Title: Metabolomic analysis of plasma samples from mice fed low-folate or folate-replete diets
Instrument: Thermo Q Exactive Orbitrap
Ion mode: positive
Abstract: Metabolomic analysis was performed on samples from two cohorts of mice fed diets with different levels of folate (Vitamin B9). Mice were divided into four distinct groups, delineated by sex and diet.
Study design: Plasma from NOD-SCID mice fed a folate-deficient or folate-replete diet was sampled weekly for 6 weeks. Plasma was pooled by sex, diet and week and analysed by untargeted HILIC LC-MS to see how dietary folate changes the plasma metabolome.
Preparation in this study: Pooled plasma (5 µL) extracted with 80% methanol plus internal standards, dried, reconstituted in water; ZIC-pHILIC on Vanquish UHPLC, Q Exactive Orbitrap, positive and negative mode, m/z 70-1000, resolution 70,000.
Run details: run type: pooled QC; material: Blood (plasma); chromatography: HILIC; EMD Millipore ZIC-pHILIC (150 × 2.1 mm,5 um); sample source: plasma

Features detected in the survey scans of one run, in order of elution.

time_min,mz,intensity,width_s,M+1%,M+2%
5.02,91.054,1.4e5,20,-,-
5.02,207.113,1.4e5,20,-,-
5.02,172.072,1.2e5,8,-,-
5.02,129.099,1.2e5,10,-,-
5.02,136.087,1.2e5,16,-,-
5.02,230.158,9.6e4,24,-,-
5.02,98.060,8.5e4,12,-,-
5.02,159.113,7.8e4,97,-,-
5.02,262.144,7.6e4,32,-,-
5.02,191.160,7.0e4,16,-,-
5.02,452.321,6.7e4,25,-,-
5.04,131.049,5.5e5,19,14,-
5.04,213.094,3.6e5,179,-,-
5.04,190.086,2.4e5,20,-,-
5.04,220.077,1.8e5,18,-,-
5.04,167.083,1.6e5,13,-,-
5.04,199.116,1.5e5,20,-,-
5.04,182.085,1.2e5,19,-,-
5.04,90.055,1.0e5,34,-,-
5.04,396.168,9.7e4,20,-,-
5.04,558.323,7.5e4,20,-,-
5.04,113.035,7.2e4,16,-,-
5.04,201.087,7.1e4,13,-,-
5.04,168.066,6.9e4,36,-,-
5.04,200.164,6.7e4,14,-,-
5.04,314.179,6.6e4,13,-,-
5.04,239.149,6.5e4,82,-,-
5.04,171.109,5.7e4,12,-,-
5.04,148.076,5.3e4,14,-,-
5.04,130.123,5.1e4,7,-,-
5.06,103.054,5.8e5,19,11,-
5.06,98.071,5.7e5,7,-,-
5.06,194.085,5.6e5,158,-,-
5.06,548.297,2.0e5,22,-,-
5.06,144.081,1.4e5,20,-,-
5.06,87.055,1.2e5,10,-,-
5.06,84.056,1.2e5,18,-,-
5.06,107.049,1.1e5,19,-,-
5.06,394.189,1.0e5,19,-,-
5.06,163.098,1.0e5,13,-,-
5.06,421.322,8.4e4,20,-,-
5.06,836.609,8.1e4,12,-,-
5.06,254.091,7.7e4,8,-,-
5.06,150.063,7.2e4,19,-,-
5.06,174.107,6.3e4,17,-,-
5.06,146.977,6.2e4,17,-,-
5.06,127.098,5.6e4,16,-,-
5.06,71.085,5.1e4,19,-,-
5.08,210.050,4.2e5,19,-,-
5.08,93.070,1.7e5,17,-,-
5.08,121.078,1.5e5,11,-,-
5.08,120.046,1.4e5,14,-,-
5.08,166.029,1.3e5,22,-,-
5.08,336.193,9.6e4,113,-,-
5.08,336.180,9.5e4,65,-,-
5.08,500.890,7.8e4,30,-,-
5.08,212.073,7.4e4,18,-,-
5.08,421.137,7.4e4,14,-,-
5.08,134.071,6.2e4,12,-,-
5.08,200.128,6.0e4,8,-,-
5.08,141.091,5.9e4,18,-,-
5.10,158.090,2.6e5,22,-,-
5.10,212.081,2.1e5,40,-,-
5.10,404.218,1.3e5,22,-,-
5.10,176.106,1.2e5,14,-,-
5.10,336.147,8.6e4,29,-,-
5.10,833.758,8.4e4,12,-,-
5.10,246.134,8.2e4,42,-,-
5.10,151.123,7.3e4,6,-,-
5.10,212.062,6.2e4,23,-,-
5.10,253.179,5.7e4,13,-,-
5.10,121.065,5.6e4,22,-,-
5.10,120.056,5.4e4,29,-,-
5.12,214.099,5.3e5,199,21,-
5.12,212.085,4.9e5,127,-,-
5.12,165.076,1.4e5,22,-,-
5.12,129.100,1.3e5,14,-,-
5.12,244.064,1.3e5,24,-,-
5.12,168.090,1.3e5,24,-,-
5.12,178.118,1.2e5,14,-,-
5.12,77.038,1.2e5,19,-,-
5.12,120.047,1.1e5,13,-,-
5.12,152.107,9.6e4,28,-,-
5.12,416.028,8.7e4,45,-,-
5.12,176.052,7.4e4,17,-,-
5.12,169.097,6.8e4,37,-,-
5.14,140.079,2.5e5,18,-,-
5.14,827.748,1.4e5,36,112,-
5.14,226.107,1.1e5,37,-,-
5.14,128.107,1.0e5,29,-,-
5.14,151.061,8.3e4,17,-,-
5.14,872.768,7.2e4,19,-,-
5.14,285.155,6.9e4,17,-,-
5.14,133.086,6.9e4,31,-,-
5.14,156.111,5.4e4,17,-,-
5.14,171.100,4.9e4,14,-,-
5.16,212.087,4.8e5,121,-,-
5.16,215.094,2.5e5,48,-,-
5.16,280.121,9.4e4,31,-,-
5.16,195.088,8.3e4,47,-,-
5.16,809.585,6.8e4,25,-,-
5.16,254.175,6.1e4,7,-,-
5.16,125.073,5.4e4,12,-,-
5.18,169.085,1.2e5,22,-,-
5.18,269.074,1.1e5,18,-,-
5.18,179.064,6.5e4,51,-,-
5.18,135.081,4.8e4,8,-,-
5.20,258.153,6.6e4,22,-,-
5.20,286.140,6.4e4,21,-,-
5.20,155.082,6.2e4,57,-,-
5.20,833.424,6.0e4,16,-,-
5.22,141.066,3.8e5,22,-,-
5.22,353.207,1.3e5,48,-,-
5.22,422.184,8.6e4,23,-,-
5.22,124.076,7.5e4,40,-,-
5.22,875.786,7.3e4,6,-,-
5.22,169.122,6.5e4,23,-,-
5.24,194.118,3.1e5,207,-,-
5.24,212.012,2.0e5,29,-,-
5.24,154.097,5.6e4,10,-,-
5.24,178.086,4.9e4,12,-,-
5.26,189.073,3.8e5,14,-,-
5.26,212.175,1.9e5,20,-,-
5.26,212.078,1.4e5,14,-,-
5.26,328.139,1.3e5,23,-,-
5.26,147.081,5.1e4,24,-,-
5.28,828.416,1.3e5,11,-,-
5.28,258.081,7.0e4,14,-,-
5.28,156.066,5.7e4,13,-,-
5.28,234.185,5.4e4,20,-,-
5.28,279.232,5.2e4,12,-,-
5.30,125.060,5.2e5,24,-,-
5.30,160.097,2.3e5,30,-,-
5.30,212.033,1.2e5,21,-,-
5.30,237.114,8.7e4,10,-,-
5.30,254.140,8.4e4,17,-,-
5.30,277.180,6.8e4,12,-,-
5.30,213.196,6.7e4,23,-,-
5.30,139.098,6.5e4,13,-,-
5.30,232.118,5.6e4,18,-,-
5.32,220.182,5.4e4,35,-,-
5.32,220.133,5.2e4,19,-,-
5.32,190.117,5.1e4,31,-,-
5.32,814.627,5.1e4,16,-,-
5.34,312.128,1.5e5,11,-,-
5.34,283.165,7.0e4,28,-,-
5.34,188.129,6.1e4,22,-,-
5.34,421.199,5.6e4,18,-,-
5.34,249.123,5.4e4,14,-,-
5.34,166.975,5.2e4,23,-,-
5.34,406.203,5.2e4,37,-,-
5.36,314.088,1.3e5,7,-,-
5.36,182.079,8.1e4,23,-,-
5.36,100.039,6.1e4,23,-,-
5.36,110.060,4.9e4,12,-,-
5.38,144.066,1.8e5,22,-,-
5.38,132.066,1.3e5,22,-,-
5.38,439.185,1.1e5,17,-,-
5.38,255.134,8.6e4,19,-,-
5.38,212.113,7.6e4,18,-,-
5.38,144.928,7.2e4,28,-,-
5.38,234.072,6.0e4,11,-,-
5.38,302.171,5.8e4,13,-,-
5.38,201.087,5.3e4,7,-,-
5.38,704.577,4.9e4,10,-,-
5.40,212.106,4.2e5,6,-,-
5.40,85.076,4.1e5,7,-,-
5.40,261.121,1.9e5,35,-,-
5.40,159.028,5.7e4,18,-,-
5.40,84.056,5.3e4,11,-,-
5.40,148.112,5.2e4,13,-,-
5.40,898.782,5.0e4,11,-,-
5.42,294.155,1.7e5,16,-,-
5.42,175.123,9.5e4,18,-,-
5.42,573.314,6.9e4,17,-,-
5.42,833.758,6.5e4,13,-,-
5.42,518.901,6.1e4,22,-,-
5.42,178.086,5.8e4,18,-,-
5.42,240.123,5.5e4,5,-,-
5.42,125.096,5.3e4,19,-,-
5.42,167.045,5.2e4,18,-,-
5.44,128.953,2.4e5,22,-,-
5.44,228.098,2.1e5,17,-,-
5.46,148.097,2.0e5,26,-,-
5.46,237.123,1.6e5,16,-,-
5.48,400.887,8.6e4,71,-,-
5.50,236.916,8.3e4,12,-,-
5.52,455.188,7.8e4,18,-,-
5.52,113.090,5.7e4,37,-,-
5.52,254.140,5.5e4,22,-,-
5.54,135.096,5.1e4,34,-,-
5.58,324.845,3.4e5,17,-,-
5.60,121.072,3.5e5,13,-,-
5.60,326.844,1.4e5,14,-,-
5.60,152.949,5.2e4,7,-,-
5.62,182.027,9.4e4,17,-,-
5.64,262.165,4.3e5,23,14,-
5.64,215.035,1.4e5,12,-,-
5.64,217.033,7.2e4,13,-,-
5.64,303.967,6.9e4,10,-,-
